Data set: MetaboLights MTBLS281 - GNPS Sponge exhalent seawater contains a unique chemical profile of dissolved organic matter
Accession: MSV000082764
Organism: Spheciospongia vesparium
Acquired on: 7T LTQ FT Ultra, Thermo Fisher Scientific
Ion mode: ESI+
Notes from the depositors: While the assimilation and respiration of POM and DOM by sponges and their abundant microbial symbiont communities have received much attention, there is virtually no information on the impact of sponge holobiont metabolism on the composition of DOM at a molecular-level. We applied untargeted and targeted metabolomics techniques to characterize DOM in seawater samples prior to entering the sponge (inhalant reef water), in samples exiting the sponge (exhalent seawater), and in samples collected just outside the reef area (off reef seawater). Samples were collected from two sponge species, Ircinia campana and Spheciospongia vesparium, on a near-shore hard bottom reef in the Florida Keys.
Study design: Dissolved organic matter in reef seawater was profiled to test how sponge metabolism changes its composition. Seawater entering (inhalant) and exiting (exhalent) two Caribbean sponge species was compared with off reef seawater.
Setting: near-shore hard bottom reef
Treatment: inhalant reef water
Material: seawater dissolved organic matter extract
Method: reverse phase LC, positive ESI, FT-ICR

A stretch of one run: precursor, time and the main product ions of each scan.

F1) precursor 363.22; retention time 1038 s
200.8979 : 2%
235.1089 : 3%
262.9733 : 5%
273.1069 : 3%
289.1757 : 5%
299.1079 : 9%
301.1997 : 4%
303.2130 : 5%
317.1256 : 12%
318.1063 : 3%
319.1851 : 5%
321.1106 : 3%
327.0803 : 18%
331.2975 : 3%
335.3317 : 4%
344.1355 : 5%
345.1338 : 100%
346.1518 : 5%

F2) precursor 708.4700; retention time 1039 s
385.3504 : 8%
510.3000 : 6%
541.1065 : 6%
566.3566 : 6%
581.4472 : 9%
628.3913 : 5%
646.2542 : 13%
650.3214 : 7%
655.1893 : 9%
663.2637 : 7%
664.3417 : 8%
665.2637 : 10%
672.0100 : 29%
673.0051 : 31%
676.1572 : 6%
690.1678 : 100%
690.9403 : 15%
691.6217 : 9%

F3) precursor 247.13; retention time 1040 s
145.0371 : 3%
159.1364 : 4%
163.0236 : 3%
173.0990 : 7%
175.2206 : 3%
187.0379 : 14%
189.0872 : 4%
191.0619 : 4%
201.0357 : 15%
203.0712 : 8%
204.1363 : 3%
204.9911 : 10%
210.9771 : 5%
215.0540 : 3%
219.1840 : 15%
229.0603 : 100%
230.0392 : 8%
232.1715 : 2%

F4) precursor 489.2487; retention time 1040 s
241.1922 : 3%
315.1813 : 3%
329.2401 : 5%
361.2468 : 4%
373.2441 : 6%
383.0620 : 3%
391.1840 : 4%
407.3113 : 5%
425.1245 : 10%
429.3168 : 3%
435.2383 : 5%
442.7939 : 5%
443.3067 : 4%
445.1647 : 6%
453.1887 : 27%
470.1833 : 13%
471.1406 : 100%
472.1271 : 7%

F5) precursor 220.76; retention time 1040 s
147.1393 : 7%
159.2087 : 6%
161.0406 : 33%
163.0516 : 12%
164.9941 : 19%
174.0613 : 10%
175.0946 : 15%
176.1174 : 15%
177.1379 : 16%
178.1012 : 13%
179.1083 : 45%
190.1862 : 5%
191.0338 : 5%
192.0505 : 20%
193.0667 : 29%
202.1324 : 53%
203.0368 : 100%
204.0650 : 14%

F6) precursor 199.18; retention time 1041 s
83.0735 : 12%
83.9208 : 15%
95.0146 : 10%
97.9979 : 15%
99.9117 : 10%
110.8906 : 9%
122.0768 : 15%
125.0489 : 9%
143.0464 : 24%
153.0261 : 21%
154.8660 : 10%
157.0313 : 36%
163.0910 : 20%
166.9796 : 11%
171.0228 : 62%
181.0362 : 100%
182.0067 : 11%
184.1111 : 14%

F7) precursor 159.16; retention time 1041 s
56.9198 : 4%
74.0214 : 2%
96.9427 : 6%
101.9926 : 100%
102.9429 : 97%
116.1288 : 8%
116.9169 : 6%
130.9048 : 7%
141.0253 : 3%

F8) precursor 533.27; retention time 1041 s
359.3135 : 3%
405.3357 : 5%
406.0216 : 4%
417.1608 : 5%
451.1322 : 4%
459.0768 : 5%
469.1660 : 9%
471.4072 : 6%
475.3158 : 4%
479.0926 : 3%
486.6831 : 4%
487.2230 : 15%
488.2054 : 8%
489.1983 : 7%
497.2109 : 22%
498.2660 : 5%
515.0438 : 100%
516.1675 : 10%

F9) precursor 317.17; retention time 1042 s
149.0056 : 4%
174.9805 : 4%
189.1463 : 3%
215.1954 : 4%
229.2786 : 4%
231.2469 : 3%
233.1843 : 3%
239.0649 : 6%
243.1393 : 7%
253.1638 : 11%
257.1368 : 11%
263.2549 : 3%
271.1446 : 38%
273.1371 : 7%
275.2242 : 5%
281.2493 : 14%
289.1810 : 6%
299.1086 : 100%

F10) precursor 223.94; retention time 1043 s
163.0000 : 14%
163.9879 : 6%
165.0467 : 23%
167.0940 : 8%
177.1229 : 15%
178.1446 : 12%
179.1318 : 7%
180.1052 : 8%
181.0126 : 11%
182.1984 : 6%
182.9891 : 12%
191.0554 : 7%
195.0635 : 14%
196.1645 : 13%
205.0238 : 100%
206.0045 : 76%
206.9322 : 10%
208.0301 : 8%

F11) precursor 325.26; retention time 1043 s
174.9903 : 4%
176.0821 : 10%
194.1431 : 3%
220.1596 : 3%
265.2340 : 2%
268.1440 : 8%
269.0668 : 34%
279.1333 : 6%
280.1966 : 2%
289.1999 : 29%
292.9831 : 3%
297.0434 : 4%
307.1812 : 100%
308.0989 : 5%

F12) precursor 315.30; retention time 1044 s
158.0935 : 53%
163.0740 : 3%
185.1331 : 4%
199.2002 : 5%
205.1176 : 4%
211.2125 : 4%
227.1753 : 4%
241.0981 : 18%
251.0997 : 8%
255.1118 : 14%
259.1613 : 6%
269.1291 : 22%
271.0977 : 8%
273.2211 : 5%
279.1242 : 11%
287.1815 : 16%
297.1138 : 100%
298.1146 : 5%
